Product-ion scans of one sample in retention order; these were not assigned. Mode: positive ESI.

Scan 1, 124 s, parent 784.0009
104.106:86 529.325:72 532.323:30 532.340:68 621.113:29 724.211:63 724.243:95 724.287:32 781.495:55 784.002:999

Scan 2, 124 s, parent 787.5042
473.243:87 473.275:147 474.266:243 532.338:999 533.335:417 621.129:79 684.190:174 725.226:122 727.247:322 727.301:143

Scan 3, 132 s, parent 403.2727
88.115:35 176.109:28 254.155:33 280.930:47 297.196:241 342.922:26 357.230:165 359.211:22 374.231:26 403.275:999

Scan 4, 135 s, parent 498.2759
88.113:737 344.945:27 372.972:116 498.278:999

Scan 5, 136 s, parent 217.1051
54.989:89 98.975:788 115.962:258 157.017:60 157.028:135 173.087:315 217.102:999

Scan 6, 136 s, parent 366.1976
88.112:370 181.070:36 201.045:164 201.052:38 279.092:999 296.907:30 325.188:48 331.955:48 349.296:149

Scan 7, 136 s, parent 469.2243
59.061:522 59.071:186 284.184:849 452.365:79 469.230:999

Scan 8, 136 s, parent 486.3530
88.112:559 399.262:178 423.928:133 486.356:999

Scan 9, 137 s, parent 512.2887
89.061:69 102.129:999 104.109:112 133.091:93 184.075:200 186.073:72 327.201:837 494.355:137 495.400:122 512.290:970

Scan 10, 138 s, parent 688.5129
133.087:35 227.129:26 397.226:69 415.229:47 483.371:162 503.304:139 653.468:155 671.472:33 671.498:18 688.519:999

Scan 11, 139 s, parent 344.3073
58.068:41 98.986:29 174.992:37 215.028:14 251.002:39 268.301:167 327.009:66 327.079:247 327.207:15 344.309:999

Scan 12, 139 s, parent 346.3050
58.067:49 98.985:73 174.994:56 176.992:25 250.992:11 252.996:55 268.299:151 329.006:219 329.277:16 346.307:999

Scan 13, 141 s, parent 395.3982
84.083:31 103.141:15 123.112:38 195.121:19 256.267:28 274.947:31 322.309:78 378.324:29 378.381:50 395.399:999

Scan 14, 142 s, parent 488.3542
88.110:58 89.061:26 102.134:24 121.065:57 277.211:92 359.215:235 453.344:59 471.317:75 471.336:464 488.359:999

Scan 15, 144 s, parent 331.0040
91.055:312 92.062:204 98.985:999 149.023:256 150.032:126 174.995:247 176.994:477 205.082:140 206.084:198 314.145:885

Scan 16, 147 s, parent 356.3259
59.062:888 88.114:191 121.065:207 165.088:208 227.127:856 298.275:999 310.312:87 338.344:119 339.250:215 356.326:725

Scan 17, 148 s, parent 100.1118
53.042:33 55.058:999 83.088:817 100.115:785

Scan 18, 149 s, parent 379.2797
154.934:106 172.945:102 196.942:159 214.953:949 256.962:187 256.993:136 258.958:425 280.108:169 319.000:164 379.281:999

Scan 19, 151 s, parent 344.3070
58.068:41 98.985:16 174.992:14 251.001:15 251.047:9 268.300:124 327.009:26 327.079:101 327.206:7 344.309:999

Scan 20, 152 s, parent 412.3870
59.064:176 88.114:241 100.113:999 325.284:398 328.081:270 328.320:85 370.138:105 376.313:121 395.291:124 395.373:124

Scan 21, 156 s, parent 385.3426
59.064:127 88.112:240 102.131:39 158.996:32 256.128:62 289.948:87 298.182:44 340.274:142 340.305:71 385.344:999

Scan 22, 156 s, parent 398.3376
59.064:268 100.114:17 129.913:38 143.153:10 147.113:10 171.178:32 234.957:51 337.978:137 398.337:999

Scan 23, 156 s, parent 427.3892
88.113:828 427.387:999

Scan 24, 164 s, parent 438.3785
89.060:72 102.129:49 112.999:135 169.025:630 177.115:90 239.150:749 290.027:49 351.195:54 421.271:999 421.365:215

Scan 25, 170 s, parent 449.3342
59.063:536 88.111:32 149.024:42 241.063:53 284.995:29 285.031:29 348.176:64 348.196:48 366.201:65 449.330:999

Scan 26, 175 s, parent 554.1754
207.031:131 223.063:261 266.999:244 281.051:230 297.083:58 355.070:783 371.101:999 519.136:51 537.147:78 554.176:248

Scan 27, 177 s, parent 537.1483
207.028:183 223.067:253 266.999:357 281.058:189 282.049:272 310.886:187 355.071:744 370.842:163 371.107:999 416.985:173

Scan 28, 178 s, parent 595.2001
59.063:266 256.967:11 368.872:13 386.852:13 414.940:42 472.882:62 534.885:31 535.197:24 595.202:999

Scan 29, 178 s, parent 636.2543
100.112:275 384.950:105 462.988:37 463.014:62 524.986:44 525.002:39 525.029:118 541.055:100 576.096:46 636.251:999

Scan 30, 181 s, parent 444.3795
59.063:337 100.114:29 102.129:16 165.090:17 309.211:39 310.214:78 315.181:78 384.243:17 427.307:149 444.381:999

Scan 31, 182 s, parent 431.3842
81.067:13 88.113:93 100.117:14 103.131:20 173.134:30 228.200:82 244.192:163 311.304:34 312.294:94 431.387:999

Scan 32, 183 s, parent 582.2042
177.128:131 223.061:59 325.950:107 582.202:999

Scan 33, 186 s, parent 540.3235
88.113:740 310.219:44 367.278:31 372.967:59 400.981:60 480.224:472 505.107:56 522.351:46 523.093:46 540.325:999

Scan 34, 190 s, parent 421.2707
113.001:211 154.938:46 169.026:693 198.962:85 253.264:74 257.002:374 309.223:49 322.321:50 326.049:142 421.269:999

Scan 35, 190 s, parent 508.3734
88.113:552 297.280:116 448.255:30 506.721:40 508.380:999

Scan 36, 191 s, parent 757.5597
413.267:999 757.564:223

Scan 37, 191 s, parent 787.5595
309.212:215 383.251:81 401.254:54 443.265:999 635.490:56 653.502:78 727.549:243 787.556:672

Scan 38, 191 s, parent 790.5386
309.212:134 383.248:36 445.277:20 446.244:546 653.512:19 727.550:44 728.552:20 790.532:999

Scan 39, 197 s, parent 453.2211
153.067:19 291.062:54 327.081:547 369.114:230 369.131:404 392.909:47 411.158:142 411.178:334 453.222:999

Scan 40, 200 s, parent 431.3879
59.067:142 88.114:999 89.118:87 103.132:188 175.151:245 200.192:131 244.181:675 303.170:322 343.008:86 414.294:377

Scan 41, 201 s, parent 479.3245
59.063:169 88.113:999 89.116:287 479.326:389

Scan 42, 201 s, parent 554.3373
88.114:88 102.128:685 223.076:59 281.050:145 355.070:538 355.093:124 371.104:347 447.107:64 537.375:70 554.334:999

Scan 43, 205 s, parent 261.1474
98.977:999 99.979:311 140.003:129 140.998:246 141.005:114 141.039:284 158.998:438 159.025:121 160.036:425 201.058:170

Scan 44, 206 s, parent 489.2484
204.982:149 273.111:197 317.108:471 341.009:86 350.851:117 366.874:119 377.133:91 428.953:226 472.342:102 489.255:999

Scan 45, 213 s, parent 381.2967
102.132:21 172.942:116 214.975:19 214.989:75 258.981:17 260.957:101 280.102:31 320.978:50 321.028:33 381.298:999

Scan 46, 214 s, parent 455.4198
88.112:81 302.139:43 397.290:43 413.271:55 414.269:999 455.418:132

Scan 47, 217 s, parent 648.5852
256.300:855 257.303:999 258.307:342 648.581:487

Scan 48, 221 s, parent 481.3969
88.114:637 89.116:425 169.023:120 257.005:97 282.056:85 327.293:723 327.317:88 413.264:94 463.325:146 481.399:999

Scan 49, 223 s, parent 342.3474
59.063:619 72.047:55 88.114:120 240.980:50 284.293:885 296.332:137 301.143:61 314.342:999 324.327:517 325.270:97

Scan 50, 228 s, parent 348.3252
98.986:943 112.081:506 169.087:249 176.989:719 238.226:413 252.997:843 265.207:249 313.244:271 330.999:999 331.239:278

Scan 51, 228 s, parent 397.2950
155.028:105 173.040:245 216.949:42 256.962:46 276.926:96 284.297:48 285.171:178 336.964:35 379.266:37 397.294:999

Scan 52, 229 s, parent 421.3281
143.153:42 198.960:218 214.993:51 257.005:354 301.004:40 326.041:147 361.057:99 404.146:70 404.263:94 421.329:999

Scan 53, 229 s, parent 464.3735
74.098:700 88.113:43 299.936:48 343.017:69 464.372:999

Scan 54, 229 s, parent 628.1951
223.064:260 267.001:224 281.053:194 341.019:200 355.069:958 371.099:999 429.087:192 445.116:232 593.153:97 628.196:611

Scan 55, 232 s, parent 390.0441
88.114:387 100.115:218 149.021:178 244.902:152 269.876:478 271.943:999 348.994:362 373.324:140

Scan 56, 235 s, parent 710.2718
83.087:16 100.113:190 135.062:66 197.076:34 537.020:222 599.034:91 615.064:87 650.105:22 675.098:29 710.271:999

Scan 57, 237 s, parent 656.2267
177.126:24 266.172:53 355.066:40 371.098:34 413.258:109 445.111:60 518.235:33 535.919:25 639.438:36 656.222:999

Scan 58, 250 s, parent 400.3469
88.113:999 121.065:54 165.091:53 199.075:35 271.154:348 311.293:50 339.977:39 383.280:372 400.343:613

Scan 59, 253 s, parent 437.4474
88.114:325 149.023:761 150.026:334 167.034:126 279.162:68 280.165:97 350.345:97 391.284:104 392.289:999 437.446:296

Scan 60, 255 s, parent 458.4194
88.113:283 155.030:68 173.042:70 174.046:56 285.167:105 286.171:107 315.180:61 397.291:141 398.297:999 458.422:261

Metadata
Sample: material: lipid standards; run type: standard
Dataset: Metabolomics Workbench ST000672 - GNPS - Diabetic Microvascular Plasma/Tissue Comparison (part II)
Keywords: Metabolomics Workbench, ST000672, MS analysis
